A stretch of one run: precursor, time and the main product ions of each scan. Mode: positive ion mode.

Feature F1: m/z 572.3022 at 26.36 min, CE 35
(331.2022,100)
(554.3525,54)
(555.3456,26)
(332.2173,16)
(313.2641,4)
(234.1575,3)
(556.2954,2)
(537.3223,2)
(426.2843,2)
(244.1563,1)

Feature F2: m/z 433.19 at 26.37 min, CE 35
(415.1978,100)
(397.1513,53)
(369.1591,44)
(302.0285,28)
(414.4030,27)
(247.0848,18)
(284.0893,16)
(327.2315,10)
(251.2369,5)
(319.2575,4)
(387.2986,4)
(228.9394,4)
(423.6556,3)
(131.9419,3)
(313.2567,2)
(351.3677,2)
(219.1661,2)
(320.2160,2)
(379.2759,2)
(417.8863,2)
(358.6541,2)
(214.1017,1)
(328.2610,1)
(204.1117,1)
(286.1799,1)
(316.1616,1)
(420.9870,1)
(425.3761,1)
(295.0680,1)
(416.1989,1)

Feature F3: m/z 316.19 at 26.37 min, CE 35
(211.0579,100)
(298.1734,74)
(203.1327,64)
(183.1245,20)
(229.1122,12)
(307.3247,8)
(185.0447,3)
(299.2279,2)
(306.2331,2)
(105.8547,1)

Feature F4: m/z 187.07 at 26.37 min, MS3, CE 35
(69.9142,100)
(169.0601,12)
(140.9651,10)
(170.1804,1)

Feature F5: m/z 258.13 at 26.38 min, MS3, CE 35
(169.0061,100)
(187.1272,40)
(140.9991,11)
(240.1934,8)

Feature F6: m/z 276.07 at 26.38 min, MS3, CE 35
(186.0455,100)
(167.9368,37)
(126.1067,18)
(138.0872,9)
(219.1889,7)

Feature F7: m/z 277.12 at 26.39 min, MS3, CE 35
(187.0781,100)
(186.1329,54)
(144.1408,52)
(167.7958,48)
(138.8587,34)
(169.0928,30)
(234.0967,30)
(213.3484,14)

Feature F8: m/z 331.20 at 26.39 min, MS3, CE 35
(146.9628,100)
(313.1274,75)
(234.1175,61)
(185.0193,31)
(130.0143,19)
(244.1470,12)
(295.0929,10)
(314.1592,8)
(216.1648,7)
(296.1428,4)
(156.9887,2)
(199.0618,2)
(167.0073,2)
(101.0214,1)
(200.0321,1)

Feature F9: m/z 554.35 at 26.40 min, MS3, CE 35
(331.2029,100)
(196.1420,8)
(537.3342,8)
(224.0720,8)
(313.2466,7)
(408.3152,7)
(234.1057,7)
(536.3798,6)
(244.1992,3)
(314.2385,3)
(332.3263,2)
(426.2473,2)
(217.1451,2)
(441.4063,1)

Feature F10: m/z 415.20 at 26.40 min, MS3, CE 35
(397.1869,100)
(369.1581,49)
(247.1513,14)
(284.1671,9)
(379.1219,4)
(387.1925,3)
(298.2555,3)
(200.9938,2)
(386.3285,2)
(356.5041,2)
(398.3094,2)
(242.2691,1)
(132.1231,1)
(225.0766,1)
(231.2078,1)
(351.3488,1)

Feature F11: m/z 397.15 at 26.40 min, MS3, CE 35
(369.1840,100)
(351.1820,94)
(379.0775,41)
(229.1279,5)
(353.4132,4)
(225.0377,4)
(265.9719,3)
(210.9087,2)
(351.9392,2)
(259.1366,1)

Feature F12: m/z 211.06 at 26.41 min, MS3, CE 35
(183.1069,100)
(194.0744,4)
(69.9780,2)
(125.9861,2)

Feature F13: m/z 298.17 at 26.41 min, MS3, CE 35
(229.2185,100)
(185.0797,14)
(281.0704,4)
(280.0602,3)
(211.1205,2)
(199.1014,1)
(270.3570,1)

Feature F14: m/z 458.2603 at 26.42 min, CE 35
(187.1300,100)
(258.0897,66)
(440.2827,19)
(369.2894,9)
(168.9709,5)
(254.0334,3)
(441.3561,2)
(422.2110,2)
(359.1936,2)
(344.1712,2)
(439.1903,2)
(448.6662,1)
(335.7739,1)
(140.8818,1)
(414.0562,1)
(183.0111,1)

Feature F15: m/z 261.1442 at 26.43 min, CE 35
(243.0778,100)
(244.1837,1)
(148.0103,1)

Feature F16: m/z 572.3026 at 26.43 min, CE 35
(331.1899,100)
(554.3678,56)
(555.3275,27)
(332.3022,11)
(313.2670,3)
(234.1511,2)
(556.3511,2)
(426.2202,2)
(537.3643,2)
(244.1735,1)

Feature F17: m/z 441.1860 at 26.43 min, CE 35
(276.0812,100)
(244.2391,38)
(277.1871,33)
(423.4290,31)
(424.3019,26)
(433.6592,23)
(432.7150,21)
(329.1753,19)
(343.3255,16)
(425.4101,15)
(413.6583,13)
(407.8658,7)
(426.7158,7)
(230.1953,7)
(435.7914,6)
(342.3187,6)
(403.3326,6)
(295.1389,6)
(312.2414,6)
(341.2892,5)
(414.4336,5)
(406.3048,5)
(310.2196,5)
(185.9355,4)
(396.2500,4)
(364.3580,4)
(394.0301,4)
(369.6732,4)
(381.3334,4)
(404.2736,4)
(353.1911,4)
(324.3261,3)
(400.2289,3)
(187.1315,3)
(374.9290,3)
(421.3899,3)

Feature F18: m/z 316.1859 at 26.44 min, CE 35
(211.1012,100)
(298.1823,73)
(203.0792,69)
(183.0952,21)
(229.1002,9)
(306.9652,8)
(307.9395,2)
(185.0488,2)
(227.1252,1)

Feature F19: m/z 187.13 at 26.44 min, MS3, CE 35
(69.9389,100)
(168.9923,2)

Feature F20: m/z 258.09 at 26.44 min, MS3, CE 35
(169.0027,100)
(187.0595,27)
(141.0162,20)
(239.9828,5)
(112.8239,1)

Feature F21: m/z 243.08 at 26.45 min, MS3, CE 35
(197.0357,100)
(225.0728,68)
(132.0483,14)
(140.8908,2)

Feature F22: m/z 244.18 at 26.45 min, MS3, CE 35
(226.9700,100)
(131.9787,42)
(197.8527,22)
(156.0957,15)
(225.8921,11)

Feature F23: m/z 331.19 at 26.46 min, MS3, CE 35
(313.1432,100)
(146.9437,85)
(234.1845,85)
(185.0096,31)
(129.9467,20)
(314.2437,20)
(244.0829,19)
(216.1242,12)
(157.0913,8)
(295.0562,8)
(296.1130,5)
(217.2017,3)
(199.1829,2)
(203.2872,1)
(101.0522,1)

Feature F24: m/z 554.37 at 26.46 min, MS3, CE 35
(331.2468,100)
(224.1022,15)
(536.2915,10)
(537.2505,9)
(234.0898,7)
(313.1833,5)
(408.2213,4)
(196.0799,4)
(518.3233,3)
(519.4245,2)
(314.2228,2)
(390.4814,1)
(185.0592,1)
(199.1031,1)
(321.1871,1)
(332.4004,1)
(217.0229,1)

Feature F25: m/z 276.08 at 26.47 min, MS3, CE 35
(186.0230,100)
(167.9043,46)
(138.1883,4)
(125.8779,3)

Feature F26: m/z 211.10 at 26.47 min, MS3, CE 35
(183.0873,100)
(167.0703,7)
(69.9626,3)
(194.1139,2)
(125.8695,2)
(154.6679,1)
(127.0310,1)

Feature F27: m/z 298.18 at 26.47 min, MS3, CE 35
(229.0951,100)
(185.0817,10)
(211.0266,4)
(280.2016,3)
(253.0981,2)
(227.0164,1)
(193.0606,1)

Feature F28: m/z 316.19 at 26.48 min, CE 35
(211.0082,100)
(298.1556,73)
(203.1120,61)
(183.0986,18)
(229.0430,7)
(299.1296,2)
(185.0739,2)
(297.0924,1)

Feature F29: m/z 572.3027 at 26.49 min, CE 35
(331.2044,100)
(554.3505,58)
(555.3610,28)
(332.2350,14)
(313.2271,3)
(556.3107,2)
(537.2667,2)
(426.3090,2)
(234.2150,1)
(314.2668,1)

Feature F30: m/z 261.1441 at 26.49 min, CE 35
(243.0717,100)
(244.0996,1)

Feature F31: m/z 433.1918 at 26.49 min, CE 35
(415.2792,100)
(397.0361,64)
(369.1404,45)
(414.4426,22)
(302.1916,22)
(247.1567,21)
(284.0944,20)
(387.2570,8)
(423.8778,5)
(362.1450,5)
(245.0988,4)
(312.8855,2)
(319.1357,2)
(251.0654,2)
(416.2050,2)
(379.1118,2)
(327.1498,2)
(398.1913,1)
(248.9682,1)
(320.1270,1)
(229.1331,1)
(328.2799,1)
(304.2727,1)
(231.0277,1)
(286.3071,1)

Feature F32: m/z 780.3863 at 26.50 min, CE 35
(437.2781,100)
(762.4407,31)
(554.4140,15)
(675.2552,7)
(536.4214,7)
(744.3410,6)
(419.3262,5)
(761.8173,5)
(243.1472,4)
(332.2418,3)
(440.8699,2)
(718.4880,2)
(225.0117,2)
(235.1262,1)
(647.4508,1)
(726.5092,1)
(576.5259,1)
(415.2529,1)
(633.8618,1)

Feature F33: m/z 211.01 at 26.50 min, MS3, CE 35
(183.0383,100)
(167.2103,5)
(194.2071,3)
(126.0397,3)
(69.9476,2)
(137.9139,1)
(98.1044,1)
(150.1947,1)

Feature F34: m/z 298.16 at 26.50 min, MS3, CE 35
(229.1709,100)
(185.0785,20)
(211.1833,5)
(227.2597,2)
(151.1521,2)
(280.1915,1)
(192.9289,1)

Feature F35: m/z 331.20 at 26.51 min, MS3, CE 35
(147.0056,100)
(313.2578,89)
(234.1768,66)
(185.0006,30)
(130.0536,23)
(244.1252,20)
(314.1971,13)
(295.1579,10)
(216.1145,8)
(157.0573,5)
(296.0885,2)
(217.2604,2)
(203.2473,1)
(100.9775,1)

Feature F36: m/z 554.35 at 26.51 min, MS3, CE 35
(331.2413,100)
(537.3267,11)
(224.1279,11)
(536.3561,9)
(408.2946,6)
(196.1377,6)
(313.1487,5)
(314.1479,3)
(296.2899,2)
(234.1179,2)
(217.1833,2)
(244.1712,2)
(390.3094,2)
(426.2291,1)
(185.0492,1)
(519.3127,1)

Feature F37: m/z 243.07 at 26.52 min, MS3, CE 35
(197.0704,100)
(224.9887,69)
(132.0987,11)
(226.1046,2)
(86.1860,1)

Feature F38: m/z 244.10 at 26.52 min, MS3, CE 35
(226.1853,100)
(194.1362,50)
(197.6983,36)
(85.7942,6)

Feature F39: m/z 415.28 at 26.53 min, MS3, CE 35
(397.1119,100)
(369.0746,39)
(247.1280,16)
(284.1236,6)
(387.3557,6)
(132.0415,2)
(302.1249,2)
(351.3305,2)
(398.1657,2)
(379.0638,2)
(229.2403,1)
(244.1373,1)

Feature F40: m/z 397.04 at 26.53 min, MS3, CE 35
(369.0816,100)
(351.2672,88)
(379.1748,37)
(229.0087,22)
(283.8477,7)
(282.1820,6)
(213.1023,5)
(123.1659,3)
(309.9626,3)
(326.1148,2)
(142.4160,2)
(201.1602,2)
(182.5869,1)
(162.0209,1)

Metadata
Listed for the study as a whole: food metagenome, blank sample
MS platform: LTQ-FT (Thermo Fisher Scientific)
This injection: organism: food metagenome; food: Natto
Dataset: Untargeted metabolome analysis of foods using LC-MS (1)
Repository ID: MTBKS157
